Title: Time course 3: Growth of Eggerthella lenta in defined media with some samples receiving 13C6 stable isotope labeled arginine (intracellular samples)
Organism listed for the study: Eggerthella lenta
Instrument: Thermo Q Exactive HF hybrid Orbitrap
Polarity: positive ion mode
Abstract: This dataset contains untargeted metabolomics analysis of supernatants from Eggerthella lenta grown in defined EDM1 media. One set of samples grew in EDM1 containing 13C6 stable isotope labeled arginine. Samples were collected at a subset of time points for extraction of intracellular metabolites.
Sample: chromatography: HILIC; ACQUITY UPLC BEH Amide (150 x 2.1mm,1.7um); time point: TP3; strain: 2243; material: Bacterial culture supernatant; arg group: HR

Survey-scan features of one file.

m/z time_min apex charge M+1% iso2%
332.9114 1.20 3.0e5 - - -
144.9879 1.20 2.7e5 - - -
174.9534 1.20 2.4e5 - - -
378.8134 1.20 2.4e5 - - -
235.9137 1.20 1.6e5 - - -
258.8862 1.20 1.4e5 - - -
127.9795 1.20 1.4e5 - - -
99.9693 1.20 1.4e5 - - -
360.8208 1.20 1.3e5 - - -
147.9522 1.20 1.3e5 - - -
262.8776 1.20 1.2e5 - - -
145.0145 1.20 1.2e5 - - -
71.9723 1.20 1.1e5 - - -
174.1280 1.20 1.1e5 - - -
290.8871 1.20 1.1e5 - - -
197.9801 1.20 1.0e5 - - -
176.9597 1.20 9.8e4 - - -
196.2200 1.20 9.5e4 - - -
363.7897 1.20 9.2e4 - - -
330.8243 1.20 8.8e4 - - -
579.7492 1.20 8.6e4 - - -
94.0653 1.20 7.7e4 - - -
239.1495 1.20 7.3e4 - - -
128.9509 1.21 6.6e5 - - -
200.9962 1.21 6.2e5 - - -
299.9130 1.21 5.9e5 - - -
112.9560 1.21 4.8e5 - - -
291.8848 1.21 4.6e5 - - -
158.9489 1.21 4.2e5 - - -
160.9646 1.21 3.7e5 - - -
464.7230 1.21 3.6e5 - - -
303.9042 1.21 3.1e5 - - -
96.9611 1.21 2.9e5 - - -
185.9835 1.21 2.8e5 - - -
318.8867 1.21 2.8e5 - - -
407.8242 1.21 2.3e5 - - -
141.9672 1.21 2.1e5 - - -
536.7277 1.21 1.8e5 1 55 -
300.8975 1.21 1.8e5 - - -
432.8230 1.21 1.8e5 - - -
390.7977 1.21 1.7e5 1 39 -
71.9710 1.21 1.7e5 - - -
116.9518 1.21 1.7e5 - - -
277.8604 1.21 1.6e5 - - -
182.9977 1.21 1.6e5 - - -
316.7973 1.21 1.6e5 - - -
197.0013 1.21 1.5e5 - - -
155.9744 1.21 1.4e5 - - -
304.9029 1.21 1.4e5 - - -
247.8646 1.21 1.3e5 - - -
276.8973 1.21 1.3e5 - - -
177.9802 1.21 1.2e5 - - -
104.9591 1.21 1.2e5 - - -
651.6797 1.21 1.1e5 - - -
133.9271 1.21 1.1e5 - - -
201.9763 1.21 1.1e5 - - -
302.9164 1.21 1.1e5 - - -
201.8655 1.21 1.1e5 - - -
462.7276 1.21 1.0e5 - - -
99.9481 1.21 9.0e4 - - -
181.1701 1.21 8.9e4 - - -
409.8209 1.21 8.9e4 - - -
337.1213 1.21 8.5e4 - - -
297.9176 1.21 8.4e4 - - -
70.9420 1.21 8.2e4 - - -
139.9602 1.21 7.6e4 - - -
284.8967 1.21 7.3e4 - - -
82.2289 1.21 7.0e4 - - -
410.8032 1.21 6.7e4 - - -
141.9536 1.22 5.3e5 - - -
157.9741 1.22 4.7e5 - - -
224.0124 1.22 3.0e5 - - -
163.9907 1.22 2.9e5 - - -
366.7986 1.22 2.3e5 - - -
101.0792 1.22 2.0e5 - - -
77.9989 1.22 1.8e5 - - -
122.9641 1.22 1.5e5 - - -
404.8162 1.22 1.4e5 - - -
144.9571 1.22 1.2e5 - - -
336.8031 1.22 1.2e5 - - -
259.8944 1.22 1.0e5 - - -
173.9850 1.22 9.9e4 - - -
400.8222 1.22 9.6e4 - - -
113.0710 1.22 9.2e4 - - -
108.5177 1.22 8.6e4 - - -
437.8151 1.22 7.7e4 - - -
418.9628 1.23 7.4e5 - - -
212.1649 1.23 6.2e5 1 21 -
99.5124 1.23 4.6e5 - - -
275.2332 1.23 1.9e5 - - -
100.5101 1.23 1.7e5 - - -
117.9798 1.23 1.5e5 - - -
141.9289 1.23 1.5e5 - - -
437.7968 1.23 9.7e4 - - -
118.9430 1.23 8.9e4 - - -
183.9850 1.24 2.6e5 - - -
99.0139 1.24 2.5e5 - - -
160.9696 1.24 1.2e5 - - -
196.0484 1.24 1.0e5 - - -
98.0137 1.24 9.2e4 - - -
89.5069 1.24 6.7e5 - - -
97.5145 1.24 2.9e5 - - -
505.7498 1.24 2.1e5 - - -
400.9737 1.24 1.9e5 - - -
183.0311 1.24 1.6e5 - - -
419.3167 1.24 1.5e5 - - -
313.9291 1.24 1.4e5 - - -
245.8657 1.24 1.0e5 - - -
214.0165 1.25 6.0e5 - - -
142.9914 1.25 5.0e5 - - -
111.0204 1.25 4.9e5 - - -
114.0861 1.25 4.8e5 - - -
175.1192 1.25 4.6e5 - - -
182.9761 1.25 4.1e5 - - -
182.9772 1.25 4.1e5 - - -
188.9790 1.25 3.9e5 - - -
185.9889 1.25 3.6e5 - - -
130.9666 1.25 2.9e5 - - -
357.8237 1.25 2.2e5 - - -
169.9774 1.25 2.1e5 - - -
359.9472 1.25 2.1e5 - - -
196.1794 1.25 2.1e5 - - -
240.0319 1.25 1.9e5 - - -
110.5219 1.25 1.8e5 - - -
114.0829 1.25 1.7e5 - - -
137.9878 1.25 1.7e5 - - -
109.0225 1.25 1.6e5 - - -
448.3379 1.25 1.5e5 2 41 -
212.1285 1.25 1.1e5 - - -
400.8455 1.25 9.5e4 - - -
85.0761 1.25 7.7e4 - - -
320.8819 1.26 2.8e5 - - -
114.1138 1.26 2.5e5 - - -
115.9642 1.26 1.8e5 - - -
89.1074 1.26 1.0e5 - - -
127.9678 1.26 9.6e4 - - -
165.1389 1.26 9.1e4 - - -
117.9597 1.26 8.0e4 - - -
441.8309 1.26 7.7e4 - - -
167.0898 1.26 7.5e4 - - -
802.5526 1.27 7.5e4 - - -
810.5497 1.28 8.8e4 - - -
272.2223 1.29 1.9e5 - - -
74.0602 1.31 1.9e5 - - -
93.0739 1.31 6.6e4 - - -
159.0268 1.31 6.4e4 - - -
402.3584 1.31 5.5e4 - - -
234.1154 1.32 6.2e4 - - -
228.1052 1.32 6.1e4 - - -
209.9460 1.32 3.3e5 - - -
212.0007 1.32 2.8e5 - - -
197.1668 1.32 9.7e4 - - -
99.9692 1.32 9.4e4 - - -
811.0522 1.32 9.0e4 - - -
427.8070 1.32 8.2e4 - - -
154.0864 1.32 4.7e4 - - -
291.9995 1.33 2.2e5 - - -
115.9595 1.33 2.0e5 - - -
464.8910 1.33 1.8e5 - - -
248.9779 1.33 1.8e5 - - -
373.8873 1.33 1.6e5 - - -
501.8071 1.33 1.3e5 - - -
227.9569 1.33 9.7e4 - - -
214.1261 1.33 7.8e4 - - -
339.1372 1.34 5.7e5 - - -
355.8767 1.34 4.0e5 - - -
208.1700 1.34 2.5e5 - - -
180.1748 1.34 2.1e5 - - -
61.0468 1.34 1.8e5 - - -
394.9077 1.34 1.7e5 - - -
156.9863 1.34 1.3e5 - - -
140.9666 1.34 7.3e4 - - -
298.8935 1.34 6.4e4 - - -
219.1870 1.34 6.3e4 - - -
106.0501 1.34 4.8e4 - - -
153.1390 1.34 4.1e4 - - -
327.1741 1.35 1.2e5 - - -
214.9775 1.35 1.1e5 - - -
84.0445 1.36 7.5e4 - - -
505.7500 1.36 6.2e4 - - -
193.9299 1.36 4.8e4 - - -
146.0272 1.36 4.6e4 - - -
198.1769 1.37 3.0e5 - - -
196.1616 1.37 2.6e5 - - -
249.1697 1.37 2.4e5 - - -
328.0907 1.37 1.5e5 - - -
408.7880 1.37 1.2e5 - - -
359.9468 1.37 9.3e4 - - -
309.2542 1.37 8.9e4 - - -
111.0555 1.37 8.7e4 - - -
217.0980 1.37 8.4e4 - - -
184.5400 1.37 8.1e4 - - -
449.8146 1.37 7.9e4 - - -
139.9927 1.37 7.4e4 - - -
218.0912 1.37 6.8e4 - - -
105.0699 1.37 5.4e4 - - -
214.0317 1.38 3.7e5 - - -
326.0927 1.38 2.8e5 - - -
275.2332 1.38 1.9e5 - - -
330.2466 1.38 1.3e5 - - -
